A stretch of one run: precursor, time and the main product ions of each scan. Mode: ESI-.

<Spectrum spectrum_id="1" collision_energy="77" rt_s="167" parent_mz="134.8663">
<m_z>134.8657 133.0159 99.9259 92.0256 68.0257 66.0099 65.0146 64.0068 41.9987 41.0145</m_z>
<I>45 2 2 100 1 10 21 2 1 2</I>
</Spectrum>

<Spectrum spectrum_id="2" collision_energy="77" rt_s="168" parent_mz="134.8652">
<m_z>134.8656 133.0158 99.9262 92.0255 68.0256 66.0099 65.0146 64.0070 41.9986 41.0145</m_z>
<I>48 1 1 100 1 11 21 1 1 2</I>
</Spectrum>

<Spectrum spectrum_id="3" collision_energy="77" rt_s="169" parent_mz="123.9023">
<m_z>123.9022 86.0977 82.0413 79.9858 41.0146</m_z>
<I>100 4 10 5 16</I>
</Spectrum>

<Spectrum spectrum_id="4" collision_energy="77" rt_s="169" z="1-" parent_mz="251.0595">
<m_z>85.1064 83.5711</m_z>
<I>71 100</I>
</Spectrum>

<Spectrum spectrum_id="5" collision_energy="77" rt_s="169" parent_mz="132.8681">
<m_z>132.8681 123.8765 65.0144</m_z>
<I>100 1 1</I>
</Spectrum>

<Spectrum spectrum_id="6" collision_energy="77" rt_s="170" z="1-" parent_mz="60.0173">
<m_z>60.0173</m_z>
<I>100</I>
</Spectrum>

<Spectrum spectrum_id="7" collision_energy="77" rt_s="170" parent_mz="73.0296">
<m_z>73.0297 63.4914</m_z>
<I>100 3</I>
</Spectrum>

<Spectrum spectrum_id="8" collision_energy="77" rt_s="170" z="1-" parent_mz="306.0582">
<m_z>83.4802 61.9885 60.3913</m_z>
<I>4 100 4</I>
</Spectrum>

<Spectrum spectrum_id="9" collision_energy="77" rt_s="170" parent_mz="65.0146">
<m_z>65.0146 42.2228</m_z>
<I>100 2</I>
</Spectrum>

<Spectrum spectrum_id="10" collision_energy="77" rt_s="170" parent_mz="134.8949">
<m_z>134.8947 133.0162 107.0368 99.9260 92.0256 68.0255 66.0099 65.9987 65.0146 64.0069 41.9986 41.0147</m_z>
<I>15 2 1 2 100 1 10 2 23 2 1 3</I>
</Spectrum>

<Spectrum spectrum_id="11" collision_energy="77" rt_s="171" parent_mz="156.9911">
<m_z>130.0417 112.9229 59.0139</m_z>
<I>22 23 100</I>
</Spectrum>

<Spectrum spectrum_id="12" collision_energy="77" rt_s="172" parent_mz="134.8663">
<m_z>134.8656 133.0156 107.0366 99.9261 92.0256 68.0255 66.0099 65.9986 65.0147 64.0069 41.9986 41.0145</m_z>
<I>100 1 1 2 93 1 10 2 22 2 1 2</I>
</Spectrum>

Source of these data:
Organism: Escherichia coli
Mass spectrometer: Thermo Orbitrap Exploris 240
Strain: clinical isolate
Material: bacterial cell pellet
Time: 4 h
Dose: 4x MIC
Data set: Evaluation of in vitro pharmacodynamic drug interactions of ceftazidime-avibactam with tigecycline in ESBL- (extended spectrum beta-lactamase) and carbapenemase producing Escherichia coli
